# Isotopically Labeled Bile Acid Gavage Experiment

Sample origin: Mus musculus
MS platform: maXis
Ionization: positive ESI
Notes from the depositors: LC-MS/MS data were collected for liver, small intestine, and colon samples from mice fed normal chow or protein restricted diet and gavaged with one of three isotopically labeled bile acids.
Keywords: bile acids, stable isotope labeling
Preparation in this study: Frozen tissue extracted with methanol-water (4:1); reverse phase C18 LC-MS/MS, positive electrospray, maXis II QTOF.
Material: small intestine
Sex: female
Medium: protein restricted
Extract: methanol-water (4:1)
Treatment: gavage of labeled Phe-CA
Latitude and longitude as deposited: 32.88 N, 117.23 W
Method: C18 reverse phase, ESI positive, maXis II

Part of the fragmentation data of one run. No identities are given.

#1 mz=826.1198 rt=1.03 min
strong (>30%): 188.0697 622.0296
medium (5-30%): 205.0963 623.0319
weak (<5%): 146.0594 189.0719 206.0995 624.0406

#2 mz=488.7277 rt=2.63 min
strong (>30%): 120.0798
medium (5-30%): 86.0950 121.0830 173.0556 175.1175 205.0963 255.1449 272.1705 276.1323 288.0822 343.2074 344.2054 458.2363
weak (<5%): 116.0689 129.0641 140.0811 176.1223 177.0996 191.1183 212.1381 231.0594 231.1138 244.0889 256.1429 326.1835 331.1273 359.1130 459.2368

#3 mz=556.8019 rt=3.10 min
strong (>30%): 292.2020 328.1938 328.6955 507.2699 556.8055
medium (5-30%): 84.0788 86.0946 110.0680 129.1003 155.0798 157.1325 159.0867 183.1485 187.1067 226.0796 227.1030 227.1753 247.1132 261.0847 272.1598 284.2023 292.7038 311.2039 329.1967 420.2516 498.7540 507.7686 554.2914

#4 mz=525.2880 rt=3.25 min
strong (>30%): 525.2877
medium (5-30%): 86.0953 110.0707 120.0820 121.0864 129.1006 136.0752 155.0805 157.0976 166.0869 173.0900 173.1294 183.1489 185.0921 185.1280 199.1083 215.1361 227.0986 229.1175 237.1232 300.1594 346.2048
weak (<5%): 187.1416 211.1413 221.0904 228.1014 234.0838 353.0843

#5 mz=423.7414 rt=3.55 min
strong (>30%): 180.1015
medium (5-30%): 120.0792 124.0754 181.1007 295.1934 303.1690
weak (<5%): 110.0698 136.0742 140.0649 162.0889 175.1205 177.1005 213.1270 243.1299 249.1607 304.1766 305.1729 331.2149 345.2033 357.2134 422.1168

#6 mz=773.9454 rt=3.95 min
strong (>30%): 462.2668 480.2772 481.2805
medium (5-30%): 126.0208 319.2419 337.2524 338.2553 355.2623 373.2734 463.2700 464.2681 482.2777 498.2882
weak (<5%): 159.1150 161.1317 199.1480 208.0628 314.1410 356.2668 450.2674 483.2781 499.2910 516.2997

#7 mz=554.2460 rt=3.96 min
strong (>30%): 554.2457
medium (5-30%): 518.2252 536.2357 537.2391
weak (<5%): 126.0217 148.0040 337.2519 462.2669 463.2707 480.2779 494.2275 500.2156 501.2182 519.2297 534.1997 538.2391 552.2247

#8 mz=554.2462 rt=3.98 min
strong (>30%): 554.2462
medium (5-30%): 518.2271 536.2352 537.2391
weak (<5%): 126.0208 208.0634 319.2438 337.2528 338.2610 355.2622 462.2672 480.2791 500.2162 519.2285 538.2385 539.2303 545.2405

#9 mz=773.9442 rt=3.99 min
strong (>30%): 126.0211 462.2670 480.2774
medium (5-30%): 319.2415 337.2521 355.2628 463.2704 481.2809 482.2791 498.2883
weak (<5%): 159.1160 161.1318 208.0632 338.2553 356.2661 450.2663 464.2679 499.2912

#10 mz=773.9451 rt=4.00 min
strong (>30%): 126.0211 462.2669 480.2773 481.2808
medium (5-30%): 319.2416 337.2525 338.2553 355.2629 463.2707 482.2787 498.2880
weak (<5%): 159.1152 161.1313 208.0633 356.2657 373.2730 450.2672 464.2691 499.2917

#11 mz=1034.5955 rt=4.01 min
strong (>30%): 462.2673 480.2776 481.2809
medium (5-30%): 126.0210 337.2523 355.2628 463.2705 482.2792 498.2881 499.2912
weak (<5%): 338.2554 450.2672 464.2692 516.2979 1031.5900 1032.5939

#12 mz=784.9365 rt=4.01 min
strong (>30%): 126.0211 462.2682 480.2782 481.2810 502.2589 520.2701 538.2802
medium (5-30%): 148.0028 319.2422 337.2526 338.2537 355.2623 463.2708 482.2800 484.2494 498.2876 503.2638 521.2736 539.2840 540.2826
weak (<5%): 161.1318 208.0625 356.2650 413.2646 450.2694 464.2695 499.2905 522.2742

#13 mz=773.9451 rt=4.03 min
strong (>30%): 126.0211 462.2669 480.2773
medium (5-30%): 319.2414 337.2523 338.2561 355.2631 463.2706 464.2686 481.2803 482.2781 498.2875
weak (<5%): 128.0167 159.1159 161.1317 208.0618 314.1420 356.2665 373.2741 450.2676 499.2914

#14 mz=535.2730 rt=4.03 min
strong (>30%): 148.0029 502.2591
medium (5-30%): 126.0211 337.2516 355.2624 395.2564 413.2659 462.2660 480.2760 484.2484 503.2622 518.2240 520.2690
weak (<5%): 159.1154 161.1312 319.2408 338.2557 463.2682 481.2810 500.2149 519.2272 521.2700

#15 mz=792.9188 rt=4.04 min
strong (>30%): 126.0207 337.2524 462.2680 480.2771 481.2808 500.2131 502.2592 518.2242 520.2727 536.2375 538.2802
medium (5-30%): 148.0015 159.1149 208.0619 319.2439 355.2610 356.2621 463.2695 482.2758 484.2486 498.2876 501.2175 503.2673 519.2310 521.2747 537.2383 539.2842 661.2507

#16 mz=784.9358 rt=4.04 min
strong (>30%): 126.0207 148.0028 462.2670 480.2767 481.2801 502.2577 520.2699 538.2798 539.2829
medium (5-30%): 319.2418 337.2531 338.2551 355.2639 450.2687 463.2702 464.2645 482.2790 484.2472 498.2888 503.2599 521.2737 522.2761 540.2845
weak (<5%): 150.0010 161.1312 208.0641 504.2570 516.3010

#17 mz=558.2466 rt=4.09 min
strong (>30%): 558.2474
weak (<5%): 126.0211 148.0036 159.1157 187.1085 211.1498 335.2400 341.2444 496.2783 504.2146 520.2247 521.2393 522.2258 523.2305 532.1807 534.2214 538.2413 540.2424 541.2443 542.2084 550.1984 551.2127 552.2247 553.2326 554.2293 555.2464 555.7458 556.2332

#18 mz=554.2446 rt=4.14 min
strong (>30%): 536.2352 552.2292 554.2443
medium (5-30%): 187.1098 377.1709 518.2249 537.2402
weak (<5%): 86.0971 116.9893 148.0049 221.0017 222.0040 229.1578 335.2416 375.2229 377.2318 395.1823 396.1843 462.2613 500.2157 501.2144 516.1909 517.2194 519.2250 520.2270 534.2224 538.2271 540.2438

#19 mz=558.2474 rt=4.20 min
strong (>30%): 558.2482
medium (5-30%): 520.2384 538.2507 539.2568 556.2289
weak (<5%): 130.0856 148.0070 175.1428 339.2646 381.1744 464.2824 510.2198 519.2144 521.2350 524.2423 537.2507 538.7435 540.2408 542.2478 555.2394

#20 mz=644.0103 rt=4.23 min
strong (>30%): 641.3291 642.3325
medium (5-30%): 120.0795 126.0199 299.1371 471.2766 498.2973 516.3117 543.2551 544.2484 550.2210 552.2161 554.2461 555.2505 572.2557 644.0056
weak (<5%): 131.0795 136.0729 139.0734 197.1349 201.1271 383.1498 407.2989 517.3153 520.3383 556.2460 623.3088

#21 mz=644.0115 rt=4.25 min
strong (>30%): 641.3215 642.3312
medium (5-30%): 215.1389 284.1628 462.2617 472.1935 516.3129 542.2424 543.2488 552.2408 554.2397 644.0063
weak (<5%): 148.0605 226.0738 307.1538 457.1730 515.2968 517.3036 553.2429 623.3121 624.3597

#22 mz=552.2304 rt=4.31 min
strong (>30%): 552.2301
medium (5-30%): 536.2367
weak (<5%): 148.0025 158.0278 228.1808 249.1064 320.2398 338.2562 373.1990 373.2390 375.1788 375.2131 411.2484 500.2285 516.1992 517.1789 518.2227 520.2380 522.2175 527.2405 528.2744 532.2031 534.2148 535.2038 537.2358 538.2375 550.2098 550.3140

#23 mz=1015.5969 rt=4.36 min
strong (>30%): 462.2673 463.2703 480.2773
medium (5-30%): 337.2531 338.2555 464.2731 481.2805 498.2880 499.2924 516.2985
weak (<5%): 319.2407 465.2792 482.2793 517.2993

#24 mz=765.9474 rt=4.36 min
strong (>30%): 462.2677 463.2699 480.2783
medium (5-30%): 126.0213 319.2415 337.2525 338.2551 464.2753 481.2791 498.2874
weak (<5%): 208.0620 227.1422 227.1775 352.1587 465.2849 482.2780 499.2924 516.3018

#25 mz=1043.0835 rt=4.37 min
strong (>30%): 462.2675 480.2776 498.2881 538.2804 539.2833
medium (5-30%): 337.2520 413.2654 463.2697 464.2700 481.2809 499.2909 502.2581 516.2990 517.3019 520.2706 521.2729 540.2830 1031.5895 1032.5924 1033.5891
weak (<5%): 319.2413 338.2544 395.2570 482.2778 484.2509 500.2891 541.2830 1013.5818

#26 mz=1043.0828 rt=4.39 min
strong (>30%): 462.2677 480.2777 498.2877 538.2800
medium (5-30%): 337.2510 413.2649 463.2705 464.2700 481.2804 499.2907 502.2583 516.2983 517.3035 520.2708 539.2839 540.2859 1031.5927 1032.5973 1033.5897
weak (<5%): 338.2543 395.2519 482.2795 484.2523 500.2886 521.2782 522.2675 541.2874 560.2627

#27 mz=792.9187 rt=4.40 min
strong (>30%): 337.2518 462.2669 463.2703 538.2803
medium (5-30%): 126.0200 227.1433 319.2396 338.2547 395.2562 413.2670 414.2693 464.2680 480.2775 481.2790 484.2489 498.2866 500.2137 501.2165 502.2602 518.2245 520.2706 521.2685 539.2828 554.2509 560.2626
weak (<5%): 516.2990 540.2833 561.2673

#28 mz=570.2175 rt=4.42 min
strong (>30%): 516.1859 517.1890 534.1970 570.2180
medium (5-30%): 514.1760 518.1855 533.1883 535.1998 536.1957 551.2034 552.2067 553.2054 554.2462
weak (<5%): 123.0773 147.1158 253.1960 335.2376 337.2500 353.2422 355.2608 373.2694 408.0949 474.1456 515.1877 532.1931 550.2111 555.2513 568.2269

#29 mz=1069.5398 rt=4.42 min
strong (>30%): 500.2144 538.2811 554.2449 555.2504 560.2641
medium (5-30%): 462.2655 480.2780 501.2262 502.2659 518.2245 520.2701 539.2874 556.2583 561.2644 572.2565 961.4759 962.4732 979.4888 980.4926 997.4964 1015.4966 1033.5238 1034.5209 1035.5248 1051.5248 1052.5338 1053.5455 1069.5239

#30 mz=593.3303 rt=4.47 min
strong (>30%): 550.2134 568.2249 569.2283 591.3457 593.3319
medium (5-30%): 141.0190 208.0612 213.1620 227.1359 319.2443 337.2511 462.2668 463.2693 466.3271 480.2737 551.2143 552.2153 554.2390 570.2270 572.2575
weak (<5%): 220.9358 355.2650 509.6957 555.2509 591.2637

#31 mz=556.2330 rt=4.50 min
strong (>30%): 554.2429 556.2322
medium (5-30%): 126.0221 518.2128 536.2330 538.2407
weak (<5%): 137.0528 147.1124 162.0774 197.1293 217.1625 223.1462 295.1458 295.2390 325.1127 355.2656 379.2485 380.2516 414.2738 480.2790 500.2208 501.2185 519.2149 520.2367 522.2195 524.2404 537.2338 550.2202

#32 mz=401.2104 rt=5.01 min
strong (>30%): 222.1850 280.1715 308.1668
medium (5-30%): 116.0149 139.0198 155.1409 223.1890 239.1452 240.1946 246.1850 262.1791 281.1743 309.1705
weak (<5%): 85.1006 109.0496 120.0807 122.0608 145.0608 154.0305 162.0200 206.1886 224.1902 252.1760 263.1425 263.1781 282.1687 298.1846 315.1716

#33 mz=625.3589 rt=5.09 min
strong (>30%): 622.0288
medium (5-30%): 289.2148 540.0067 623.0314
weak (<5%): 271.2047 373.2725 393.9712 413.9781 455.9859 475.9918 477.9880 541.0081 558.0178

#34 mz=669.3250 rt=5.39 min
strong (>30%): 493.2925 669.3256
medium (5-30%): 494.2946 495.3000
weak (<5%): 491.2763 492.2794

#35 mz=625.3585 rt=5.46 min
strong (>30%): 622.0287
medium (5-30%): 540.0049 623.0319
weak (<5%): 331.9521 393.9722 455.9846 475.9940 477.9901 541.0121 558.0173

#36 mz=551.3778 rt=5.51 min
strong (>30%): 551.3793
medium (5-30%): 413.2692 459.2748 533.3683
weak (<5%): 151.0765 195.0737 223.0949 431.2753

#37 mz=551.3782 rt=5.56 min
strong (>30%): 151.0746 217.0847 291.0834 551.3764
medium (5-30%): 141.0183 152.0791 175.0750 191.1058 193.0864 199.1450 231.1384 247.0975 255.0631 273.0710 319.2429 337.2448 340.2379 413.2668 440.2533 441.2589
weak (<5%): 107.0854 265.1472 502.3281

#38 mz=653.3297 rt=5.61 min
strong (>30%): 477.2980 478.3002 653.3290
medium (5-30%): 479.3067
weak (<5%): 199.0179 495.3094

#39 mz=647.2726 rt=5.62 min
strong (>30%): 299.1392 647.2737
medium (5-30%): 286.1318 300.1430 301.1187 301.1448 327.1331 431.2019 441.1644 443.1832
weak (<5%): 190.0868 205.0972 241.0990 255.1114 271.1117 285.1214 287.1368 328.1399 329.1450 331.1286 383.1675 409.3159 410.3097 411.1586 437.3044 442.1667 444.1886 515.2292

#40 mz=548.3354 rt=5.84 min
strong (>30%): 162.0209
medium (5-30%): 83.0860 116.0158 144.0115 299.2409 300.2429 402.2665 473.3081
weak (<5%): 76.0194 111.1176 125.1306 142.0327 157.0125 164.0155 179.0495 233.0589 281.2318 301.2414 419.2919 474.2982 548.3381

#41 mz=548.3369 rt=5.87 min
strong (>30%): 162.0215 299.2387
medium (5-30%): 116.0155 144.0108 163.0242 164.0191 179.0462 223.0090 300.2434 402.2678 473.3060
weak (<5%): 84.0437 86.9877 104.1077 111.1171 118.0111 129.0643 130.0485 156.0735 170.0279 301.2402 419.2967 420.2965 474.3091 548.3336

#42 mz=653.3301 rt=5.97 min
strong (>30%): 477.2982 478.2993 653.3313
medium (5-30%): 479.3027
weak (<5%): 199.0178 495.3102

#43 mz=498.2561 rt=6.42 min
strong (>30%): 184.0724
medium (5-30%): 104.1060 185.0756 478.3289 496.3394
weak (<5%): 86.0954 124.9985 258.1103 313.2726

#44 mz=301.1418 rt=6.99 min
strong (>30%): 136.9302 154.9408 192.9557
medium (5-30%): 118.9203 172.9517 174.9469 190.9621 210.9675 228.9768 246.9909
weak (<5%): 138.9296 156.9453 176.9656 196.9543 212.9825 216.9802 232.9725

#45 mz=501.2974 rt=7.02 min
strong (>30%): 341.3036 461.2631
medium (5-30%): 120.9659 195.0028 342.3074 381.2962 443.2515 462.2695
weak (<5%): 145.9948 176.9909

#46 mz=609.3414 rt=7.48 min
strong (>30%): 609.3400
medium (5-30%): 123.0411 200.9526 607.3227
weak (<5%): 135.0050 197.0852

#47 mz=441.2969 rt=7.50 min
strong (>30%): 319.1936 337.2041
medium (5-30%): 123.0406 181.0816 320.1970 338.2086 349.1659 355.2196 367.1705 368.1773 377.2722 441.3006
weak (<5%): 107.0844 152.0784 183.0630 193.0811 251.0929 267.1241 335.1623 338.1638 369.1670 439.2161

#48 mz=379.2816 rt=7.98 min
strong (>30%): 111.0371 129.0479 343.1945 347.2912 361.2006 363.3226 365.2932 379.2856
medium (5-30%): 95.0042 131.0275 145.0457 317.1812 321.2089 344.2032 377.1718

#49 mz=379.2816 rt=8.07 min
strong (>30%): 379.2823
medium (5-30%): 111.0365 129.0477 131.0009 145.0411 193.0849 209.0789 319.1907 321.2078 337.2076 339.2217 340.2213 363.3138 365.2889 377.1757
weak (<5%): 81.0672 83.0854 112.0265 113.0174 123.0373 163.0769 179.0707 187.0073 189.0043 237.1102 276.0975 307.1489 323.1507

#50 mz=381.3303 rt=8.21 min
strong (>30%): 381.3284
medium (5-30%): 111.0347 118.0865 127.0315 129.0472 131.0267 145.0418 209.0692 363.3204 365.2947
weak (<5%): 109.1015 364.3221

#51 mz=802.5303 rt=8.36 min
strong (>30%): 126.0207 184.0732 337.2515 462.2685 463.2696 480.2773
medium (5-30%): 123.0424 147.1147 159.1154 161.1327 173.1348 175.1474 195.0977 208.0625 223.0896 241.1558 248.0933 271.1160 288.1259 305.2476 311.1464 353.1159 355.2595 356.2636 373.2725 481.2824 482.2797 498.2863
